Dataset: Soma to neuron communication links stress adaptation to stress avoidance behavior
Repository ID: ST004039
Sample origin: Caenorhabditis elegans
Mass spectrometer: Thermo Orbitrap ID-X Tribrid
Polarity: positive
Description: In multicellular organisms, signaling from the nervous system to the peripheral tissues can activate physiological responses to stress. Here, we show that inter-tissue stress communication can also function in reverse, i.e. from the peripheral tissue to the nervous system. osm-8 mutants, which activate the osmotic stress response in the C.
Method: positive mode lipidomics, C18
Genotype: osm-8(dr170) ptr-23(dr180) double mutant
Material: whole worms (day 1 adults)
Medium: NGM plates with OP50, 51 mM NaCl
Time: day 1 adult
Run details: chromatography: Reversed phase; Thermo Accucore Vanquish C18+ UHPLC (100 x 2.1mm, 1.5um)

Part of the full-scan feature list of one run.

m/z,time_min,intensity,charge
808.621,14.64,1.7e5,1
820.655,14.64,1.6e5,-
646.540,14.66,3.7e5,1
825.620,14.66,2.7e5,-
1484.106,14.66,1.6e5,-
832.654,14.69,4.8e5,-
530.478,14.72,2.7e5,-
917.731,14.72,2.5e5,-
733.585,14.72,2.4e5,-
684.556,14.72,1.7e5,1
811.606,14.74,5.4e5,2
782.570,14.74,4.2e5,1
887.721,14.74,3.9e5,1
901.735,14.74,2.4e5,1
1211.411,14.74,2.4e5,2
838.572,14.74,2.3e5,1
596.525,14.74,1.8e5,1
796.582,14.77,4.8e5,1
800.552,14.77,2.3e5,-
833.656,14.79,2.0e5,1
904.600,14.79,1.5e5,-
918.736,14.79,1.4e5,-
690.543,14.82,8.2e5,1
742.575,14.82,3.8e5,1
274.165,14.82,2.1e5,-
497.457,14.84,1.0e6,1
511.508,14.84,7.2e5,-
542.514,14.84,7.0e5,1
514.483,14.84,4.4e5,1
699.625,14.84,3.4e5,-
519.438,14.84,2.9e5,-
555.510,14.84,2.8e5,-
838.631,14.84,2.6e5,1
584.561,14.84,1.6e5,-
686.629,14.87,9.8e5,1
770.606,14.87,7.2e5,1
663.554,14.87,4.7e5,-
790.622,14.87,2.0e5,-
738.541,14.87,1.9e5,1
288.181,14.87,1.8e5,-
955.696,14.87,1.8e5,-
762.567,14.89,1.0e6,1
706.538,14.89,4.2e5,1
1455.160,14.89,4.2e5,1
512.503,14.89,2.0e5,1
1478.146,14.89,1.5e5,-
295.190,14.89,1.4e5,-
655.551,14.92,1.1e6,1
698.593,14.92,1.0e6,1
483.477,14.92,1.0e6,1
756.671,14.92,8.5e5,1
728.640,14.92,4.2e5,1
714.624,14.92,3.1e5,-
676.528,14.92,3.0e5,-
693.507,14.92,1.8e5,-
466.462,14.92,1.5e5,-
790.596,14.94,1.3e6,1
796.621,14.94,5.7e5,1
807.622,14.94,5.2e5,1
754.536,14.94,3.6e5,1
1464.101,14.94,2.7e5,1
877.700,14.94,1.7e5,-
789.648,14.97,1.1e6,1
778.595,14.97,6.6e5,1
835.654,14.97,5.5e5,1
787.666,14.97,5.4e5,1
422.399,14.97,5.3e5,-
537.535,14.97,5.3e5,1
525.561,14.97,3.6e5,-
582.593,14.97,3.1e5,1
832.723,14.97,2.6e5,-
489.539,14.97,2.4e5,-
812.578,14.97,2.4e5,-
809.648,14.97,2.2e5,1
804.692,14.97,2.2e5,-
1460.106,14.97,2.1e5,1
657.603,14.97,1.4e5,-
350.217,14.99,4.3e5,-
850.632,14.99,4.1e5,1
404.264,14.99,4.0e5,1
418.280,14.99,2.2e5,-
750.540,14.99,2.1e5,-
358.223,14.99,1.6e5,-
504.317,14.99,1.5e5,-
466.301,14.99,1.5e5,-
595.588,14.99,1.5e5,-
740.559,15.02,7.0e5,1
634.541,15.02,5.1e5,1
352.233,15.02,2.6e5,-
320.207,15.02,2.4e5,-
330.191,15.02,1.7e5,-
792.551,15.05,2.6e5,1
614.572,15.05,1.9e5,-
777.648,15.05,1.4e5,-
786.601,15.07,1.4e6,1
646.541,15.07,9.7e5,1
781.619,15.07,4.4e5,1
884.685,15.07,3.6e5,1
872.684,15.07,3.4e5,-
844.654,15.07,1.8e5,-
